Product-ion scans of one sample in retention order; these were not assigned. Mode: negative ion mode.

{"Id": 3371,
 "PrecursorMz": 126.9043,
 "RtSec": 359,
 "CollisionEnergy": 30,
 "masses": [126.9029],
 "heights": [100]}

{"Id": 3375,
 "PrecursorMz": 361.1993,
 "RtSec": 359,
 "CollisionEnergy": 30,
 "masses": [327.2763],
 "heights": [100]}

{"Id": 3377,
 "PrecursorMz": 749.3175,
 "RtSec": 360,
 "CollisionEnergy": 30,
 "masses": [555.2588],
 "heights": [100]}

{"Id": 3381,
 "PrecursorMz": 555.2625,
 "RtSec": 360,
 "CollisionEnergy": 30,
 "masses": [173.0461],
 "heights": [100]}

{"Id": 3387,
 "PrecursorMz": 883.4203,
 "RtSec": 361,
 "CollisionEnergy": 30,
 "masses": [439.0663,559.1882,577.2036,837.4153],
 "heights": [10,100,35,46]}

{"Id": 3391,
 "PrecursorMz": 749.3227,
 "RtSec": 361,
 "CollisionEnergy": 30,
 "masses": [173.0460,381.2061,555.2619,587.2878],
 "heights": [22,37,100,36]}

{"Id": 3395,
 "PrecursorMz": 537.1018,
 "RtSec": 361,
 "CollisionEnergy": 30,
 "masses": [375.0688],
 "heights": [100]}

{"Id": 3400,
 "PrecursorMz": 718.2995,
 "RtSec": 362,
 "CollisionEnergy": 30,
 "masses": [556.2678],
 "heights": [100]}

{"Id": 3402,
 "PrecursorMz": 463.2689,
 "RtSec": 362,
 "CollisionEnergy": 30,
 "masses": [135.0456,431.2413,463.2722],
 "heights": [43,33,100]}

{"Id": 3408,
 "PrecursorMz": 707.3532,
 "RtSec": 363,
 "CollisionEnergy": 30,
 "masses": [263.2013,305.2019,397.1360,415.1465],
 "heights": [58,9,100,31]}

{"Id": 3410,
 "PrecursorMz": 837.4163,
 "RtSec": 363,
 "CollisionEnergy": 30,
 "masses": [342.5556,559.1906,577.1971],
 "heights": [36,100,92]}

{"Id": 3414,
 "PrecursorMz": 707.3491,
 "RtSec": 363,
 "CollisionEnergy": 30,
 "masses": [263.2016,287.0740,397.1366,415.1465],
 "heights": [73,27,100,36]}

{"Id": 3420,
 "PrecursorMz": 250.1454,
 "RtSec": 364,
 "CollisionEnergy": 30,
 "masses": [250.1442],
 "heights": [100]}

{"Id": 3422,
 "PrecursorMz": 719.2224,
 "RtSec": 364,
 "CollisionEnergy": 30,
 "masses": [143.0333,235.0826,275.2019,397.1357,415.1467,511.1648,527.1553,614.2036,615.2142,673.2178],
 "heights": [4,12,85,100,51,8,10,66,10,6]}

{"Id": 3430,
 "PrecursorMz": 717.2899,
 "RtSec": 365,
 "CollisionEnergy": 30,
 "masses": [173.0458,179.0339,335.0752,351.0734,381.2102,555.2589],
 "heights": [80,100,29,84,99,93]}

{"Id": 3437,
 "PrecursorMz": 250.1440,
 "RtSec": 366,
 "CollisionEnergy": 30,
 "masses": [234.1132,250.1451],
 "heights": [20,100]}

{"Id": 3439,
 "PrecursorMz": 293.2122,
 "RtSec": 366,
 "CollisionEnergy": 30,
 "masses": [111.0142],
 "heights": [100]}

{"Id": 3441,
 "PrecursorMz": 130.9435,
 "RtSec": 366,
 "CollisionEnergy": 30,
 "masses": [100.9326],
 "heights": [100]}

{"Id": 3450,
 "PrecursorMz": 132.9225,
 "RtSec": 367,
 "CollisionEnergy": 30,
 "masses": [100.9320],
 "heights": [100]}

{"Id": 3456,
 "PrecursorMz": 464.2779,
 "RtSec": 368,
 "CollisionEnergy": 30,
 "masses": [134.0377,135.0455,162.0270,179.0351,296.2304,432.2484,464.2749],
 "heights": [46,80,46,63,67,81,100]}

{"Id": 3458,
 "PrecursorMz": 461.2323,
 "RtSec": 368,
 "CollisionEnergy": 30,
 "masses": [134.0362,135.0445,161.0226,275.2022,293.2119],
 "heights": [62,32,52,40,100]}

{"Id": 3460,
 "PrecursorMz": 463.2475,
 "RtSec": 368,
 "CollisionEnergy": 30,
 "masses": [134.0375,135.0453,161.0250,175.0403,179.0357,295.2278,431.2445],
 "heights": [65,63,55,58,65,79,100]}

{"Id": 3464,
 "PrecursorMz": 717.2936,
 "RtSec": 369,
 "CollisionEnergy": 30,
 "masses": [351.0718,555.2648],
 "heights": [54,100]}

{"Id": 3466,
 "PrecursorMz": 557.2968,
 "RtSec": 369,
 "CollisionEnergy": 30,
 "masses": [275.2024],
 "heights": [100]}

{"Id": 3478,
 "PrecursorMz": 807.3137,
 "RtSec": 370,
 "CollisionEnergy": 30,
 "masses": [100.9333,130.9437],
 "heights": [69,100]}

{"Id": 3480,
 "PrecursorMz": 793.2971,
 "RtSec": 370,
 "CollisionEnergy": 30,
 "masses": [116.9282],
 "heights": [100]}

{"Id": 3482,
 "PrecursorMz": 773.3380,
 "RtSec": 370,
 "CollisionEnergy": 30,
 "masses": [268.6648],
 "heights": [100]}

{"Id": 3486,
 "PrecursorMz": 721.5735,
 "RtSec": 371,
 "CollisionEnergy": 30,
 "masses": [101.0238,113.0242,125.0239,143.0345,161.0455,179.0558,235.0823,277.2174,287.0767,305.0881,397.1358,415.1463],
 "heights": [4,4,5,4,4,6,13,57,4,4,100,43]}

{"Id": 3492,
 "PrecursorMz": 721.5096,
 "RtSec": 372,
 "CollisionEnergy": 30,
 "masses": [113.0240,119.0345,125.0241,161.0451,179.0561,235.0822,277.2175,305.0880,397.1357,415.1462],
 "heights": [4,4,5,5,6,12,55,4,100,41]}

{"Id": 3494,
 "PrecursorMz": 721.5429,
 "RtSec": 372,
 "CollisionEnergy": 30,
 "masses": [101.0240,113.0241,119.0343,125.0242,161.0451,179.0557,235.0826,277.2174,287.0771,305.0883,397.1357,415.1462],
 "heights": [5,4,4,5,5,5,13,60,4,4,100,43]}

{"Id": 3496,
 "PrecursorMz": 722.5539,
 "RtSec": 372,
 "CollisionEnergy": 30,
 "masses": [101.0237,113.0238,119.0345,125.0241,143.0350,161.0452,179.0557,235.0822,236.0856,253.0934,277.2174,278.2207,287.0770,305.0876,397.1358,397.2599,398.1391,415.1463,416.1498],
 "heights": [8,5,7,7,6,7,9,18,7,4,50,55,4,4,100,5,81,45,34]}

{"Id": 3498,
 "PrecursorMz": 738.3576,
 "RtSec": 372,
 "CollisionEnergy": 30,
 "masses": [649.6496],
 "heights": [100]}

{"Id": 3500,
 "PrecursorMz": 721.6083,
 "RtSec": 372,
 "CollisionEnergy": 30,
 "masses": [101.0238,113.0238,119.0344,125.0237,161.0450,179.0559,235.0824,277.2176,397.1356,415.1461],
 "heights": [5,4,5,5,5,6,14,61,100,41]}

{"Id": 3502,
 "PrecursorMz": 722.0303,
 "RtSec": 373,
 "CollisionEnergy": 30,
 "masses": [101.0239,113.0239,119.0343,125.0238,143.0348,161.0449,179.0562,235.0826,236.0860,277.2173,278.2209,287.0779,305.0884,397.1357,398.1389,415.1461,416.1496],
 "heights": [7,5,5,5,5,6,8,16,6,43,47,5,5,100,77,41,34]}

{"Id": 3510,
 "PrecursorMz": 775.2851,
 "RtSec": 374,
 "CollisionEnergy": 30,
 "masses": [100.9336,371.0049,387.0021,387.1616,579.2266,649.2315,729.2756,739.2715,775.2916],
 "heights": [24,29,17,34,38,25,33,49,100]}

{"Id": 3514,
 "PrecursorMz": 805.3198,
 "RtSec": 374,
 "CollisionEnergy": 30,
 "masses": [100.9330,128.9490,130.9436,397.1368],
 "heights": [8,100,13,15]}

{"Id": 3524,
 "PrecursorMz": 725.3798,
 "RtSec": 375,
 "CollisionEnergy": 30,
 "masses": [277.2190,278.2192,279.2223,281.2294,398.1370,399.1402,400.1439,401.1462,417.1549,418.1552,419.1575],
 "heights": [32,78,35,31,55,100,98,61,47,48,51]}

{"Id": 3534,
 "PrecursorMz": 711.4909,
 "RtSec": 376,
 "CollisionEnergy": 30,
 "masses": [101.0227,119.0353,125.0234,143.0339,161.0459,235.0821,277.2173,397.1364,415.1480,675.3578],
 "heights": [4,5,8,5,5,7,48,100,38,8]}

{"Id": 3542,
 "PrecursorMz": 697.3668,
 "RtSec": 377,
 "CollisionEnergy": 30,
 "masses": [125.0246,179.0568,235.0818,253.2192,277.0921,287.0803,397.1358,415.1476],
 "heights": [6,9,13,38,6,7,100,38]}

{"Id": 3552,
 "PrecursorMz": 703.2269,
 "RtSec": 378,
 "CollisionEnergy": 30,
 "masses": [539.1943,571.1920,599.2115,657.2263,703.2264],
 "heights": [20,19,26,58,100]}

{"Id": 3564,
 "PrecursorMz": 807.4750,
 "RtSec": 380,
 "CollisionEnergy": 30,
 "masses": [100.9331,130.9438],
 "heights": [66,100]}

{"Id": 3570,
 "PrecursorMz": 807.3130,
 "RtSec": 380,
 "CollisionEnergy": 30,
 "masses": [100.9332,130.9438],
 "heights": [56,100]}

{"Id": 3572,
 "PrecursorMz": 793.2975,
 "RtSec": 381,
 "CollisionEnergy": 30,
 "masses": [116.9282],
 "heights": [100]}

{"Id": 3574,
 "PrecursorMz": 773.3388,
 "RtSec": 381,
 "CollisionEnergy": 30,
 "masses": [100.3084],
 "heights": [100]}

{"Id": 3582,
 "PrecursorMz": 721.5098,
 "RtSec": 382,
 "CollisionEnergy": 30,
 "masses": [101.0238,119.0346,125.0241,161.0449,179.0558,235.0824,277.2176,305.0877,397.1357,415.1465],
 "heights": [4,4,4,4,5,12,51,4,100,43]}

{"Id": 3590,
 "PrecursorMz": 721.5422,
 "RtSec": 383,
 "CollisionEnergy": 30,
 "masses": [101.0241,119.0346,125.0240,161.0451,179.0558,235.0823,277.2174,397.1357,415.1464],
 "heights": [4,4,4,5,5,12,55,100,40]}

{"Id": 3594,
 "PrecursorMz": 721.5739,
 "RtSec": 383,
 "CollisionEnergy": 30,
 "masses": [101.0239,125.0240,161.0454,179.0558,235.0825,277.2175,397.1357,415.1464],
 "heights": [4,5,5,5,12,55,100,41]}

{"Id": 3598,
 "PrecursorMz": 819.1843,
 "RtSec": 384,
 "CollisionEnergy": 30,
 "masses": [100.9334,130.9438],
 "heights": [45,100]}

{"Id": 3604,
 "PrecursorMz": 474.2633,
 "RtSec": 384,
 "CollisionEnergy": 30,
 "masses": [277.2166],
 "heights": [100]}

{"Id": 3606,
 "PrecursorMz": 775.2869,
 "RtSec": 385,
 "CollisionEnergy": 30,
 "masses": [116.9297,451.0582,729.2850,739.2684,775.2819],
 "heights": [37,25,93,71,100]}

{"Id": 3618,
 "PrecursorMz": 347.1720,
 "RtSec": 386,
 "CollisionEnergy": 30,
 "masses": [217.0712,301.1676],
 "heights": [100,90]}

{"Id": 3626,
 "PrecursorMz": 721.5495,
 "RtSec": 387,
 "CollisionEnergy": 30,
 "masses": [119.0344,125.0241,161.0452,179.0559,235.0824,277.2175,397.1357,415.1464],
 "heights": [4,5,4,5,12,56,100,39]}

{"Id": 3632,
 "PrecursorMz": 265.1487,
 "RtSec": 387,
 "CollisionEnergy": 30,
 "masses": [265.1483],
 "heights": [100]}

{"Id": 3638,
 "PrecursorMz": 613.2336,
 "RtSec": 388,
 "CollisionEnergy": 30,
 "masses": [100.9335,116.9281,156.9593,226.9648,387.1711,427.1613,435.1837,577.2204],
 "heights": [54,100,36,34,26,24,62,34]}

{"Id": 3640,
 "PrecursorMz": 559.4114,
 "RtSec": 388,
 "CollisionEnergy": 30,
 "masses": [253.0929,277.2175],
 "heights": [11,100]}

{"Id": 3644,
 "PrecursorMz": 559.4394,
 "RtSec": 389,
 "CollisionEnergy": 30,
 "masses": [253.0931,277.2176],
 "heights": [11,100]}

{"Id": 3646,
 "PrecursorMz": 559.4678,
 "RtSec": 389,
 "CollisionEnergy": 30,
 "masses": [253.0930,277.2176],
 "heights": [12,100]}

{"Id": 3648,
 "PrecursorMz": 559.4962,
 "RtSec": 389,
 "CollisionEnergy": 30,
 "masses": [253.0929,277.2174],
 "heights": [12,100]}

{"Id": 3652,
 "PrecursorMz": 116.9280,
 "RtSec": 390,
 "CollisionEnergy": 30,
 "masses": [100.9244],
 "heights": [100]}

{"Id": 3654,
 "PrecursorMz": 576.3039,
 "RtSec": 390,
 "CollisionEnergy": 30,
 "masses": [225.0058],
 "heights": [100]}

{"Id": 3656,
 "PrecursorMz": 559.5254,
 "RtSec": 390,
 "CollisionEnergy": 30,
 "masses": [253.0929,277.2175],
 "heights": [10,100]}

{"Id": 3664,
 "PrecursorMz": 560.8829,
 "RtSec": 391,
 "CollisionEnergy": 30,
 "masses": [253.0923,254.0964,255.0983,277.2174,278.2207,279.2235],
 "heights": [10,12,16,100,96,99]}

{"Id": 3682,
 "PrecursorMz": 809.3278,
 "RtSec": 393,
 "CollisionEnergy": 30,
 "masses": [100.9332,130.9439,131.0120,624.8847],
 "heights": [47,100,5,6]}

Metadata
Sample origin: Ipomoea batatas
MS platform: Shimadzu LCMS-9030
Preparation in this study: Leaves ground in liquid nitrogen, extracted with 80% ice-cold methanol, sonicated, centrifuged, filtered (0.22 µm). Reversed-phase C18 UHPLC, Shimadzu LCMS-9030 qTOF, negative mode.
Extract: 80% methanol
Strain: Jane
Material: leaves
Method: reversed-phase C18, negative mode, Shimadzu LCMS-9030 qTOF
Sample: number: 4
Data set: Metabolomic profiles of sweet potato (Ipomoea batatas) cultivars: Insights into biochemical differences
